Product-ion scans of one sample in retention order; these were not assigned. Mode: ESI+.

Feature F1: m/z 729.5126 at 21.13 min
729.512,100%
727.955,1%
727.455,2%

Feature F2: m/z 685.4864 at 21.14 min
685.486,100%
683.930,2%
683.427,3%
621.410,3%

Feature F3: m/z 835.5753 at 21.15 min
835.576,100%
833.558,1%
551.304,1%

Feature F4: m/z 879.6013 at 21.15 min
879.602,100%
877.585,1%
595.330,1%

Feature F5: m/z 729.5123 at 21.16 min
729.512,100%
727.954,1%
727.459,1%

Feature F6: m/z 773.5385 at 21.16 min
773.539,100%
635.431,1%
226.951,2%
90.977,1%

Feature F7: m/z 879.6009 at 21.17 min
879.601,100%
877.580,1%
595.330,1%

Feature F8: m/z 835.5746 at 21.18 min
835.576,100%
833.544,2%
551.304,1%

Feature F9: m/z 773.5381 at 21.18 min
773.539,100%
635.431,1%
226.951,2%
90.976,1%

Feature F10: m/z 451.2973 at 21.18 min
451.296,100%

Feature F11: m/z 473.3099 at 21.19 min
473.347,3%
473.310,100%
472.805,1%
472.302,1%

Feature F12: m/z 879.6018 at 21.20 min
879.603,100%
877.572,1%
595.331,1%

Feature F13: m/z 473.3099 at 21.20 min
473.309,100%
311.294,1%

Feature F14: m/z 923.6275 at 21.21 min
923.629,100%
921.602,1%
640.361,1%
639.357,1%

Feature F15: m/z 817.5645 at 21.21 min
817.566,100%
815.551,1%
507.280,1%
226.952,1%

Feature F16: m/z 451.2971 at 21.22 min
451.296,100%

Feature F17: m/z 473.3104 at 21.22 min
473.309,100%
311.296,1%

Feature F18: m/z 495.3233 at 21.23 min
495.322,100%
311.296,1%
226.952,1%

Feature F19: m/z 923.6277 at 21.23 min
923.628,100%
921.599,2%
640.359,1%
639.356,1%

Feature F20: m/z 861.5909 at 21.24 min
861.591,100%
623.322,1%
551.306,1%
148.926,1%

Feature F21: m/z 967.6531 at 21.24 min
967.653,100%
965.636,2%
683.383,2%

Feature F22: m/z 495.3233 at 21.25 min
495.322,100%
312.298,1%
311.295,2%
226.952,1%

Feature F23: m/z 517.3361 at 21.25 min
517.335,100%
311.295,2%

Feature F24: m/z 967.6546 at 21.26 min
967.654,100%
965.628,2%
684.386,1%
683.382,2%

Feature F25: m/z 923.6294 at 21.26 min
923.627,100%
921.593,7%
639.356,1%

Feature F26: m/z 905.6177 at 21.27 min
905.617,100%
903.599,1%
595.330,1%
430.915,1%
362.928,1%
226.953,2%
158.966,1%
90.977,1%

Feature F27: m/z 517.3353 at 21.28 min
517.335,100%
312.299,1%
311.295,2%

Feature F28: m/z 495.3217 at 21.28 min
495.322,100%
311.296,2%
226.953,1%

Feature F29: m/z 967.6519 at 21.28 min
967.654,100%
965.621,5%
684.386,1%
683.383,2%

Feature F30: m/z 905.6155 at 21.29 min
905.617,100%
903.597,1%
595.331,1%
430.915,1%
362.928,1%
226.951,2%
158.964,1%
90.977,2%

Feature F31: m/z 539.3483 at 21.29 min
539.348,100%
537.349,1%
312.300,1%
311.293,2%
265.962,1%

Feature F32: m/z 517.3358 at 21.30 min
517.335,100%
312.298,1%
311.295,2%

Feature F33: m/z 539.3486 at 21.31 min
539.348,100%
508.330,1%
312.298,1%
311.295,2%

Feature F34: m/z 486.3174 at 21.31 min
486.316,100%
311.295,2%

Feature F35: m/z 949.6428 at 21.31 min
949.644,100%
947.641,2%
639.359,2%

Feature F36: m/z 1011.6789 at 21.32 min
1011.680,100%
1009.643,5%
727.408,3%
148.926,1%
90.977,2%

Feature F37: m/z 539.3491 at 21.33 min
539.348,100%
508.329,1%
312.299,1%
311.295,3%

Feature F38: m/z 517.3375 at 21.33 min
517.335,100%
312.299,1%
311.295,2%

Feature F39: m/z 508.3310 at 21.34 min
508.330,100%
467.351,2%
311.295,2%

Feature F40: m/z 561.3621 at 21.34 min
561.361,100%
559.859,1%
559.362,1%
558.858,1%
530.343,2%
312.299,1%
311.294,2%

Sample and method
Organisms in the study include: Alphaproteobacteria, Gammaproteobacteria, Epsilonproteobacteria, Rubrobacteridae
MS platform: maXis
Study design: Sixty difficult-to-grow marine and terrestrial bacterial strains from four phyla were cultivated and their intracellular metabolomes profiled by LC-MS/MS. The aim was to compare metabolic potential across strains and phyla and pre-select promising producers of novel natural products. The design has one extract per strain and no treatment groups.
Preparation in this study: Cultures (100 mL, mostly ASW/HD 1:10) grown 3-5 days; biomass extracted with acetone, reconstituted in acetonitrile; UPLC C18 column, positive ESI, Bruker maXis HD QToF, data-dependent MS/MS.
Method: C18 reversed phase, positive ESI, maXis QToF
Extract: acetone extract of biomass
Material: bacterial cells
Dataset: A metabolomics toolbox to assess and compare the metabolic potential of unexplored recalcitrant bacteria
